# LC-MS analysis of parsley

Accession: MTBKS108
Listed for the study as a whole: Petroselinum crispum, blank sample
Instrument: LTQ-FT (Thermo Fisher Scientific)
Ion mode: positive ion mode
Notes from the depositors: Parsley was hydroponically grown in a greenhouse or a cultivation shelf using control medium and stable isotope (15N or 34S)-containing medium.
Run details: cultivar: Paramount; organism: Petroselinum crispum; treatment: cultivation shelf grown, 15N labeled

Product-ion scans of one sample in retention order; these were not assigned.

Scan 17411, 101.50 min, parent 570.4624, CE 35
Mass,Rel. Int.
239.2519,13
277.3088,10
371.3702,62
374.4003,8
381.3595,13
407.1977,9
417.7979,9
424.4280,14
471.1409,9
506.7518,11
509.2136,12
511.7247,20
520.1299,10
520.7740,8
526.2218,7
527.5590,7
528.6479,12
542.6849,9
543.5220,7
551.5815,100
552.5814,81
553.3203,68

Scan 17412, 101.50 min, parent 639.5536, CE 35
Mass,Rel. Int.
203.1151,4
249.2960,7
369.3196,13
370.2820,4
371.4183,27
372.3376,4
373.2866,7
387.2498,6
388.7445,11
389.4518,42
390.4421,9
406.8647,27
429.1904,7
445.4816,6
581.2996,5
593.6546,5
595.2062,5
607.3417,6
611.5991,27
612.6314,11
621.6262,100
622.7083,37

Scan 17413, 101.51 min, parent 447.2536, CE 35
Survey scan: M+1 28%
Mass,Rel. Int.
243.1271,10
269.1573,23
271.2034,60
285.1394,15
297.1687,22
309.1313,16
319.2459,13
331.3393,9
333.2613,100
335.2849,13
347.2008,9
349.2884,18
383.0782,10
389.3330,11
401.3601,15
415.3033,20
416.3027,21
417.3227,27
419.3732,27
429.3883,52
431.2921,15
432.3839,43

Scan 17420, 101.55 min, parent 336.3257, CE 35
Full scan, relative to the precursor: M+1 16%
Mass,Rel. Int.
135.1449,3
137.0214,2
142.1525,2
149.1929,4
161.1782,3
163.1293,2
165.2030,2
198.1734,3
209.1678,2
224.1541,3
235.2356,4
238.2119,4
240.2823,4
252.2193,2
254.3034,3
266.2115,2
305.2156,3
309.1627,2
319.3281,100

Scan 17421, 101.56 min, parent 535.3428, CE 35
Mass,Rel. Int.
194.1311,17
207.1711,13
271.2798,13
341.3879,81
356.7303,12
367.3612,25
369.3542,13
381.2991,16
406.7171,10
421.1741,15
463.3169,14
477.4034,28
478.3748,14
479.3984,16
489.3882,25
499.6669,16
502.4299,16
503.3810,14
516.5532,56
517.5128,100
518.2405,13
519.0744,18

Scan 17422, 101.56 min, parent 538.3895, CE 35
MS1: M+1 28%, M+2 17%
Mass,Rel. Int.
272.1666,16
285.3255,23
287.2974,42
311.2090,24
319.8705,21
365.3134,11
390.4254,19
406.3741,13
425.1645,11
433.4044,17
437.3952,14
438.5361,16
475.3138,16
492.6664,52
494.4752,13
502.3294,11
505.8676,32
510.7531,24
511.5303,24
519.5504,100
520.5286,99
528.7396,19

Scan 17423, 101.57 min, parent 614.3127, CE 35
Mass,Rel. Int.
367.2808,10
415.2845,6
437.4916,8
480.1481,16
481.5735,8
483.0783,15
525.6724,13
535.3257,84
536.4238,41
540.5375,9
553.4197,83
554.4286,36
555.5099,11
567.6157,12
568.5529,17
569.8698,8
577.6041,8
581.7579,9
585.6854,10
595.4977,100
596.4459,72
597.5101,9

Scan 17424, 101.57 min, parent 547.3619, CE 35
Mass,Rel. Int.
235.2618,9
303.2600,8
361.0358,11
365.4453,13
375.3035,12
403.2142,7
409.2877,8
410.8237,8
447.3873,10
459.3517,15
487.4902,11
488.6556,13
489.5007,19
499.8359,8
501.3544,13
503.3796,17
511.3824,23
515.2349,17
517.2870,30
518.7312,17
528.4366,61
529.5543,100

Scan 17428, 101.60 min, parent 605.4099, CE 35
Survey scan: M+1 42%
Mass,Rel. Int.
275.0356,5
287.2646,13
305.2974,6
347.3282,17
361.2590,5
363.3588,6
375.3693,6
410.3853,6
411.4612,9
427.1823,8
449.2991,6
453.2827,38
479.4790,7
499.3339,6
503.4921,7
527.6140,6
547.5760,8
559.5651,7
563.3355,5
577.3246,5
586.6714,31
587.5821,100

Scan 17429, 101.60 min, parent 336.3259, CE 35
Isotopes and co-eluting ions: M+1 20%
Mass,Rel. Int.
121.0655,2
135.1221,4
151.0550,2
161.1001,2
163.0663,3
170.1223,3
175.1327,4
183.9871,2
189.1193,3
198.0636,3
203.1680,3
205.2224,3
207.0481,2
221.1045,3
226.1660,3
240.3042,5
252.2931,4
254.3156,3
266.1591,3
277.1336,2
301.2783,49
319.3187,100

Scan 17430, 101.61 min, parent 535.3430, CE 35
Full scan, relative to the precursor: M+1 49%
Mass,Rel. Int.
163.0864,26
174.8683,25
178.0673,22
296.7574,26
305.3726,22
340.3135,36
341.3506,55
351.2712,42
367.2916,36
380.3876,26
381.3113,77
385.4145,21
397.4449,34
450.5091,29
477.4967,43
479.4793,19
489.5369,40
499.4998,48
516.5839,100
518.7040,28
519.8005,30
520.5151,19

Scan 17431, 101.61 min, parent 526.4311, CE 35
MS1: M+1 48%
Mass,Rel. Int.
251.1107,4
256.2509,4
323.1703,5
327.2668,100
384.4530,8
386.3825,7
388.8901,6
398.4256,4
413.4416,5
425.0513,4
456.4409,4
467.3624,7
468.4572,6
479.6557,8
480.4344,14
481.6747,6
484.5831,9
498.4116,35
507.3718,8
508.3952,35
509.2100,53
510.4366,7

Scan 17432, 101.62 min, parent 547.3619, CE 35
Mass,Rel. Int.
221.1564,10
273.2653,8
307.2952,7
388.6937,18
394.1807,9
401.9683,11
433.4570,12
459.4042,18
475.4216,10
489.3533,24
497.6026,13
501.4907,26
503.4539,12
504.8326,13
510.5276,9
517.3786,22
518.6967,38
519.5510,26
528.5081,67
529.4160,100
530.6821,10
533.5098,8

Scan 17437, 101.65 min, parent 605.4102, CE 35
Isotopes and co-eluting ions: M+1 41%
Mass,Rel. Int.
207.0908,6
287.2031,10
329.4005,6
345.2028,8
347.4152,14
373.3487,9
375.2073,8
377.3574,4
410.3613,17
411.4361,43
427.3974,6
431.3818,6
435.3273,5
453.5010,14
479.4914,10
485.3237,7
541.3240,6
559.6241,6
569.5470,9
573.5479,5
586.4991,19
587.5706,100

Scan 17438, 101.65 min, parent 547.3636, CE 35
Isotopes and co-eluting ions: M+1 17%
Mass,Rel. Int.
297.3256,21
317.2794,16
341.3677,9
360.8643,12
417.4588,8
421.3293,13
431.4456,11
459.3987,14
485.5566,19
487.4946,12
489.4877,35
500.5532,8
501.3499,21
503.5602,10
505.5122,11
511.8167,9
515.3230,9
518.4993,42
519.4501,29
528.0775,18
528.7101,54
529.5651,100

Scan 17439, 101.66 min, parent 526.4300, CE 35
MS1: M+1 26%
Mass,Rel. Int.
327.3191,100
359.3704,3
384.3112,3
414.3870,3
423.4785,3
463.4316,3
466.4528,6
467.8340,3
472.6638,3
480.3856,11
481.5228,2
483.6586,3
484.5875,3
498.6852,4
507.7739,3
508.7195,31
509.4256,46

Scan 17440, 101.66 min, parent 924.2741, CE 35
Mass,Rel. Int.
377.4160,14
433.6758,14
445.3791,17
485.5005,14
493.3512,19
561.4838,15
578.5731,13
597.3991,22
638.3088,15
728.6749,22
741.9000,25
771.9333,15
799.3618,13
807.8235,14
825.6993,28
859.3978,19
891.7905,24
896.4227,13
904.1827,18
905.7844,100
906.8294,34
908.0779,14

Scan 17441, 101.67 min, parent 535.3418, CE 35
Mass,Rel. Int.
205.2194,8
259.1699,13
297.0339,9
341.3229,10
347.3835,9
365.2582,8
375.4612,10
391.3229,12
423.2322,11
437.2320,11
449.3860,13
453.4453,9
474.7192,16
476.7285,16
477.4891,33
489.4769,16
493.2033,10
498.9067,26
505.4283,10
516.5139,52
517.4973,100
523.5892,17

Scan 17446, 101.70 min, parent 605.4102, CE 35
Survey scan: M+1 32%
Mass,Rel. Int.
207.1281,5
287.3090,6
313.1543,4
345.3483,8
347.3917,10
373.3812,4
375.3607,6
393.3151,4
410.4514,17
411.4227,74
425.2964,4
427.3355,5
451.4610,4
453.3506,13
485.5513,4
527.5121,5
545.4276,5
559.5500,4
563.5961,4
569.6194,9
586.7286,28
587.5815,100

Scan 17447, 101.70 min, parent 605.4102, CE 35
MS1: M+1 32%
Mass,Rel. Int.
207.1422,5
287.2727,7
313.2996,4
345.2777,6
347.3527,9
373.3537,4
395.1499,4
409.4308,3
411.3261,89
412.3364,9
427.3506,4
435.4106,4
453.4886,6
479.3786,6
485.5939,4
545.5975,4
547.2579,5
559.7029,6
569.4857,6
570.5696,3
587.4911,100
588.5534,29

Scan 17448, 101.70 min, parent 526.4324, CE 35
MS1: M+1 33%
Mass,Rel. Int.
175.0592,10
264.8729,9
285.2024,17
327.2435,40
353.3276,8
359.4445,9
382.4520,13
398.1552,10
400.3120,7
415.4921,9
427.4921,10
450.5158,9
451.2405,8
454.7450,9
462.1602,15
470.4923,9
480.3527,25
484.3819,15
498.4544,12
507.5524,49
508.4877,100
509.4859,45

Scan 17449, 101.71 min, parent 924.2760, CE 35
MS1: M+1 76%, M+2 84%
Mass,Rel. Int.
349.2751,14
377.2118,17
471.3019,11
571.4106,13
595.1734,16
597.6385,10
613.4444,24
615.2795,10
643.2415,16
663.4756,18
665.2869,14
733.7767,12
741.5847,10
779.7585,10
793.6417,11
841.8215,16
865.9273,12
879.5728,21
891.7726,13
902.2214,13
905.7453,100
906.8209,40

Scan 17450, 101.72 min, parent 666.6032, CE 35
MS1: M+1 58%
Mass,Rel. Int.
261.8271,11
284.8327,17
324.7427,11
401.4907,13
423.2991,10
435.2823,11
451.3745,15
473.7719,13
491.2271,24
495.3838,13
502.5812,12
547.6907,37
549.6201,13
567.3274,11
569.8257,11
611.6033,14
623.2090,21
635.8122,14
639.9360,10
648.8474,69
649.6971,100
650.6326,22

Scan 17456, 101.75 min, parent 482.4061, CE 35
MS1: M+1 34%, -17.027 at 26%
Mass,Rel. Int.
177.1538,3
225.2553,2
283.1349,69
353.3727,2
381.8970,2
419.3410,4
422.2199,3
424.4529,5
436.8196,2
437.4995,9
445.4300,2
449.8943,2
451.2737,4
454.4087,2
463.3365,4
464.4767,22
465.2856,100

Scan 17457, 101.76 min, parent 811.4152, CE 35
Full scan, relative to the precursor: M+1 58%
Mass,Rel. Int.
389.2462,6
401.3743,3
405.4558,3
421.1347,5
429.5114,2
431.4496,7
465.3888,3
483.6940,2
493.3510,14
535.3978,2
550.2613,3
551.4708,13
561.4421,4
568.5558,26
569.4700,100
581.4427,3
631.2701,3
717.4366,4
734.7918,2
735.6016,12
792.7135,3
793.6277,8

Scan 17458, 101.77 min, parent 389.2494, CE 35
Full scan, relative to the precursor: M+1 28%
Mass,Rel. Int.
207.1604,26
221.2089,26
231.2630,34
247.1491,41
249.2433,73
259.1725,40
261.1590,37
263.2061,21
273.2592,22
275.2239,85
287.2430,60
300.3253,55
329.2402,24
331.2130,36
343.2982,45
345.4136,31
346.3153,100
347.3268,62
359.3573,92
361.4361,55
371.3554,77
374.3749,29

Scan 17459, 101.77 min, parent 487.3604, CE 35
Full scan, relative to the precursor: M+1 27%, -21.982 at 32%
Mass,Rel. Int.
223.1423,2
269.2563,4
295.2938,2
305.2292,33
315.2090,3
357.1250,3
363.2639,2
375.3368,4
391.2071,3
413.2246,3
423.3463,100
424.4254,37
427.4882,3
429.4252,2
431.2719,3
441.2103,8
442.2589,4
443.2195,4
455.5420,2
459.4870,4
468.4790,9
469.4002,15

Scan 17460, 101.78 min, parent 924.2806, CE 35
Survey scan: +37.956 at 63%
Mass,Rel. Int.
406.3345,10
439.1834,10
549.1330,24
663.6735,10
693.4533,10
721.4579,21
733.8315,12
808.7065,13
839.6036,16
846.6439,20
849.3785,14
863.5565,24
866.0723,29
877.7183,43
879.3257,14
882.1382,16
887.5538,16
891.7061,30
895.9628,10
905.5991,100
906.8367,23
908.4186,15

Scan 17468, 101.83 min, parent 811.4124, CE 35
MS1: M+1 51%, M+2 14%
Mass,Rel. Int.
259.1428,3
331.2415,2
389.3637,6
421.3838,4
431.3777,7
465.1571,3
493.3454,12
501.4700,4
517.3264,4
535.5206,4
550.6481,3
551.4307,7
561.5034,3
568.4744,29
569.3967,100
581.2936,6
631.4338,4
707.6791,2
717.4940,3
735.5174,12
767.6750,3
793.6585,7

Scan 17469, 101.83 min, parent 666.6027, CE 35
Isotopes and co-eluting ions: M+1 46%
Mass,Rel. Int.
331.2828,9
335.3322,19
336.3766,9
358.2546,7
381.3250,10
434.4135,11
462.7372,9
491.7593,15
513.1397,10
521.5323,9
526.5995,16
538.9404,8
552.6948,24
582.2522,20
606.7274,8
607.6807,19
609.2819,12
610.4481,52
648.8086,100
649.7195,11
650.5214,12
660.3710,14

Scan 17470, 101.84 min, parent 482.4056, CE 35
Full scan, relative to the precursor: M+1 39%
Mass,Rel. Int.
168.9880,4
243.0321,2
281.8593,3
283.2348,100
296.1752,3
401.2071,3
419.3075,4
424.3036,7
436.5239,3
437.3931,8
439.4898,3
441.9057,3
451.2706,2
459.7538,2
463.4978,5
465.2505,100

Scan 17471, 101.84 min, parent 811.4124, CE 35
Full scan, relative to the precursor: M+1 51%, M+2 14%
Mass,Rel. Int.
389.3664,3
401.3438,2
421.3734,2
431.4969,3
465.3474,3
493.2979,8
494.3621,2
501.4121,4
551.2778,7
561.4693,2
569.3672,100
570.4543,18
581.5240,3
631.3690,4
735.4860,8
736.5117,3
793.5409,4

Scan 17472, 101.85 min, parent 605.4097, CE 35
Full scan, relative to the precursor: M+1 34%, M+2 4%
Mass,Rel. Int.
287.2999,3
345.3451,3
347.2097,16
405.3563,3
409.3300,3
411.4016,57
423.5024,4
427.2285,3
431.3403,3
453.3797,14
454.5469,3
479.4708,5
503.1652,3
517.3929,3
527.6675,3
545.6083,3
547.5176,3
559.6196,5
563.5418,3
569.6784,5
587.5048,100
588.5482,20

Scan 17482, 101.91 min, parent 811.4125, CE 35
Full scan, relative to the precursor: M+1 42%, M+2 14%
Mass,Rel. Int.
259.2668,2
319.3486,3
389.2963,5
403.4247,2
421.2573,4
431.5306,7
492.7963,3
493.4423,8
501.5037,4
517.5206,2
535.4058,3
551.3271,7
561.4313,3
568.5759,19
569.4024,100
581.2903,6
631.4326,4
707.6812,2
717.4136,2
735.4695,8
741.6352,2
793.5349,8

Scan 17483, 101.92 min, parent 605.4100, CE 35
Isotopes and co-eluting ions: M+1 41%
Mass,Rel. Int.
287.1395,3
347.3015,12
348.3389,3
411.2921,66
412.4741,3
435.3813,3
453.3459,13
471.5134,2
479.4493,2
503.2678,2
545.6505,2
546.5374,2
547.4827,2
559.5087,2
569.7254,3
587.4785,100
588.6273,15

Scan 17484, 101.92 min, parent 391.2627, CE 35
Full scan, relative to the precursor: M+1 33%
Mass,Rel. Int.
159.0278,8
171.1788,7
193.1767,6
195.1972,6
197.1763,7
199.1358,14
200.1052,5
203.0827,5
213.2281,6
225.1968,10
231.1260,12
259.1471,6
289.1854,6
293.3367,5
299.3076,5
307.2724,7
317.3177,6
335.3274,75
345.4276,12
355.3378,16
363.2797,100
373.2932,62

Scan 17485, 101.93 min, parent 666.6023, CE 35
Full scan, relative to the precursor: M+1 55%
Mass,Rel. Int.
244.9736,6
359.1046,9
430.3406,6
441.6927,7
443.0880,5
451.1494,8
458.2527,8
503.9030,9
544.6050,10
547.2333,11
553.3106,17
554.3299,10
580.1308,7
582.6819,13
593.4064,16
608.6534,15
610.2236,32
620.4160,7
631.7663,21
638.5872,18
640.0849,10
648.7385,100

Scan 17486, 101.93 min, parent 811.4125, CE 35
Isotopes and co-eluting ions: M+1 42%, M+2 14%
Mass,Rel. Int.
259.2368,2
389.2435,4
405.3966,2
421.2838,2
431.4549,5
465.3185,3
493.2712,12
494.3731,3
501.4442,4
535.3732,2
551.3982,7
569.3290,100
570.3926,24
581.5363,3
631.2866,3
735.4473,7
736.5259,3
793.4907,6
794.6407,3

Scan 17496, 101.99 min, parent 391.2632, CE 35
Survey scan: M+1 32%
Mass,Rel. Int.
159.0747,7
171.0779,8
183.0286,5
193.1968,8
195.1423,4
197.0889,7
199.1303,14
200.1761,6
203.0711,6
213.1698,6
225.1683,9
231.1639,10
283.2178,5
289.2303,5
293.2562,5
307.3480,6
317.2195,5
335.3051,65
345.3719,14
355.3879,12
363.2753,100
373.3058,60

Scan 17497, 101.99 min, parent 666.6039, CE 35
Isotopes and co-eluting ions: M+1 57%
Mass,Rel. Int.
316.9302,16
321.3350,40
424.4830,29
509.4898,26
528.5912,35
552.6346,17
554.5197,44
568.0746,28
569.3860,24
576.5903,31
594.6344,23
595.6542,26
607.3677,15
609.7139,36
610.4919,61
620.8349,30
635.4246,42
638.5222,18
647.7980,27
648.8398,100
649.7534,29
651.5953,16

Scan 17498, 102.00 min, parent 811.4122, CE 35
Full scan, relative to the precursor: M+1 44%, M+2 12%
Mass,Rel. Int.
319.1898,2
389.2811,3
421.2543,3
431.4079,4
465.2579,2
493.4129,8
494.3458,2
501.4678,4
535.6356,2
551.3133,7
569.3726,100
570.3998,22
581.3944,4
631.4405,4
735.4739,8
736.4913,5
793.5511,5
794.6115,3

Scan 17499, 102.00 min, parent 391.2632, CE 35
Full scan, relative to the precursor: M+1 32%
Mass,Rel. Int.
159.1089,8
171.0035,9
193.1958,9
197.1304,7
199.1569,16
200.1505,9
203.1789,6
207.1183,6
213.1920,6
225.1859,11
227.1596,5
231.0757,12
289.2211,6
307.1753,9
335.2802,75
336.3823,26
345.3367,15
355.3690,12
363.2612,100
364.2718,33
373.3434,64
374.3083,20

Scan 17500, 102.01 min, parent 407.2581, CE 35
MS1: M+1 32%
Mass,Rel. Int.
159.1207,14
161.0816,17
163.0777,15
227.2202,20
229.1784,35
247.1404,24
249.2732,9
255.2108,13
271.2209,9
275.2316,13
285.1160,14
287.1938,8
297.1739,16
299.3035,72
313.3584,45
315.2363,9
323.2039,18
351.2387,11
361.3125,31
363.3830,10
379.2729,52
389.2762,100

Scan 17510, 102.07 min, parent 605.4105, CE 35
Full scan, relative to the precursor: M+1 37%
Mass,Rel. Int.
207.1313,3
287.3456,3
303.3239,3
313.3295,3
345.4067,4
347.2781,9
373.2669,3
375.4075,3
389.2957,3
410.4670,3
411.4217,25
427.3026,5
435.4127,4
451.4012,3
453.4372,8
479.4789,3
485.5033,4
527.4769,3
541.4651,3
545.4572,4
569.5349,7
587.3621,100

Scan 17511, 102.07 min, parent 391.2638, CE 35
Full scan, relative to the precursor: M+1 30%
Mass,Rel. Int.
159.1305,7
171.1706,9
193.0740,8
197.1232,6
199.1404,14
200.1950,6
213.1514,6
225.1422,8
231.1447,10
259.2049,5
271.2299,6
279.1388,7
283.3363,6
289.2752,5
293.3477,5
307.3374,8
311.2253,4
333.3033,5
335.3754,67
355.4388,14
363.3600,100
373.3015,64

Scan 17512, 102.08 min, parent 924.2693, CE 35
Mass,Rel. Int.
267.0548,15
341.1278,20
355.2361,56
376.0864,15
415.4523,15
425.2452,21
429.1400,51
521.6290,22
535.5441,17
555.4306,14
599.4595,15
631.7106,16
689.7451,18
725.3553,14
726.9644,16
741.7088,20
854.9237,17
864.8504,22
865.8283,19
888.7158,47
906.6777,100
907.3743,48

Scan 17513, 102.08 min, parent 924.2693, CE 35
Mass,Rel. Int.
383.3095,15
417.3023,23
425.3109,17
527.8396,15
593.3961,15
596.2863,15
603.1592,18
611.9076,13
646.4614,17
675.4522,24
679.7524,16
691.2762,13
733.5137,13
777.5971,13
849.2625,12
863.8118,24
867.9188,15
891.6403,23
905.7539,100
906.5193,39
907.9117,34
908.8760,15

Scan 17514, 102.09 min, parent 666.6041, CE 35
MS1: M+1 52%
Mass,Rel. Int.
345.1773,13
414.3002,18
439.4424,13
440.8705,12
466.8545,13
479.3307,20
491.3805,13
513.3771,16
522.9959,15
528.4504,23
539.0865,23
555.3497,12
556.5379,12
579.6996,19
597.7521,14
621.0208,17
621.6275,13
623.6031,12
625.8636,50
639.6060,24
648.9849,32
649.6631,100

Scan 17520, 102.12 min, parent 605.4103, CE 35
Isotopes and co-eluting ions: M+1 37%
Mass,Rel. Int.
287.2622,6
305.2432,4
319.3322,4
347.3339,12
375.3782,6
389.3497,5
401.3893,5
410.3703,5
411.4344,8
425.3035,4
427.3428,9
428.4155,7
431.5002,5
453.4491,9
461.4914,6
479.5167,5
527.5746,4
541.4058,7
559.7039,4
569.5850,10
586.6682,30
587.5884,100

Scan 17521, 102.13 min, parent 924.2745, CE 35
Mass,Rel. Int.
341.1431,46
355.0971,39
429.1013,53
442.0867,46
444.9923,59
519.0966,28
594.6255,34
604.3896,34
678.5843,31
685.7589,30
725.4773,38
811.7830,29
818.6534,57
825.8159,57
836.7877,31
839.5009,44
852.4923,29
865.0119,43
881.6865,42
888.5826,64
906.7054,91
907.5999,100

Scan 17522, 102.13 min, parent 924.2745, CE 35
Mass,Rel. Int.
487.3407,15
579.6556,14
595.0117,14
600.6339,11
615.3934,11
654.4760,13
693.5323,10
703.5285,13
752.3284,10
759.7415,14
789.7555,11
797.2234,9
809.2831,11
819.9103,10
849.7784,15
863.7015,42
866.1133,15
880.7879,10
891.4354,24
896.9971,22
905.8428,100
906.7581,36

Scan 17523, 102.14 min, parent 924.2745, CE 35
Mass,Rel. Int.
341.0974,19
355.2941,31
430.2352,28
452.4625,17
455.7267,17
490.5271,22
530.6815,15
551.5771,14
659.9746,19
665.4933,16
681.2276,16
709.3019,16
735.5588,19
745.8133,23
854.6517,15
865.7137,22
879.8234,16
889.8491,61
894.6115,21
897.6658,16
907.8048,100
908.6994,21

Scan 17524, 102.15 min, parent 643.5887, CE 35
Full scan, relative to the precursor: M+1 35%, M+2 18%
Mass,Rel. Int.
221.2096,7
279.1368,9
327.4071,6
374.9655,6
389.6937,7
390.4261,6
413.3559,5
415.2714,8
429.2851,6
433.1182,23
473.4305,9
555.5473,6
583.6049,5
584.4819,7
585.7650,11
597.3502,16
599.7548,10
607.5636,6
615.1731,12
624.7309,18
625.4631,100
626.4911,6

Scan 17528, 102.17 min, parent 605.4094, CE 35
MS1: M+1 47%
Mass,Rel. Int.
287.3040,7
327.2040,5
345.2493,7
347.3476,7
355.3740,4
375.3417,5
410.8135,5
411.4417,14
413.4790,4
427.4145,8
428.3540,9
429.3611,4
435.2643,4
452.8507,4
453.4736,8
461.4476,9
479.5215,9
545.5234,6
559.5108,7
569.6817,10
586.7267,34
587.5617,100

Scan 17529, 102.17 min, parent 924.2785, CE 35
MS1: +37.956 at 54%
Mass,Rel. Int.
355.2802,18
429.1441,26
439.1046,24
515.6210,17
635.3204,19
653.1649,19
711.7230,19
719.6884,24
783.0385,18
807.8124,26
824.2142,16
837.2252,20
842.7316,17
847.7266,18
867.8866,34
881.7984,20
888.5341,27
889.7677,95
891.0897,17
898.2664,16
899.0383,19
907.8743,100

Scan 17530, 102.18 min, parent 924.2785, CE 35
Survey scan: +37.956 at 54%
Mass,Rel. Int.
355.1892,53
429.0928,60
445.1831,29
481.7174,15
565.8231,20
597.3687,16
669.8405,16
683.0406,21
695.2223,17
713.7047,16
727.5684,20
739.5287,19
742.4361,23
783.4848,18
808.8262,17
844.0605,16
865.8438,18
881.7175,19
888.5645,100
893.2335,15
906.4551,48
907.6035,64

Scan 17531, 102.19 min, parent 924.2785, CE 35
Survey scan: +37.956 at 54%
Mass,Rel. Int.
415.1031,16
463.2702,15
515.5873,17
567.4710,30
659.9293,20
665.5530,20
668.0860,27
739.8936,15
741.3411,19
745.5551,15
771.3193,16
831.5736,33
833.7427,19
835.7314,15
840.1999,18
849.6603,25
861.8308,13
865.7136,23
877.7702,24
905.2751,63
905.8880,100
906.8839,33

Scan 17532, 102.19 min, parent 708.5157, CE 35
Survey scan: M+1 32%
Mass,Rel. Int.
234.1168,27
289.1921,12
298.2690,11
318.3271,15
408.1843,12
410.3252,21
426.3286,19
437.6510,12
477.4260,13
537.1520,19
555.4564,12
608.1020,13
620.5413,12
634.6999,17
644.5980,18
650.7242,13
662.6185,49
663.6217,61
672.3929,16
680.5153,11
689.7771,65
690.8643,100

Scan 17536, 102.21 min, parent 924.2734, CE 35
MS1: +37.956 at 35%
Mass,Rel. Int.
355.1578,26
428.9606,43
523.5482,29
564.8953,16
567.6795,18
651.5157,15
668.6090,14
735.5394,24
795.4255,15
823.2604,15
836.7725,27
837.3919,19
838.8731,21
851.5128,26
862.7674,21
867.8592,38
875.7446,26
883.9783,20
889.8309,18
891.1647,24
907.6688,100
908.7614,23

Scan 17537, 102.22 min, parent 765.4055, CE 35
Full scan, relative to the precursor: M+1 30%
Mass,Rel. Int.
239.2531,7
365.2897,8
375.2261,8
393.3281,100
411.4197,8
412.3800,12
435.4510,10
463.2751,25
497.3170,7
503.2812,8
521.4251,26
537.5430,7
539.3939,10
567.7718,7
595.3665,11
613.4498,45
671.4786,9
688.9920,26
689.6068,43
719.6866,8
746.7898,17
747.6185,43
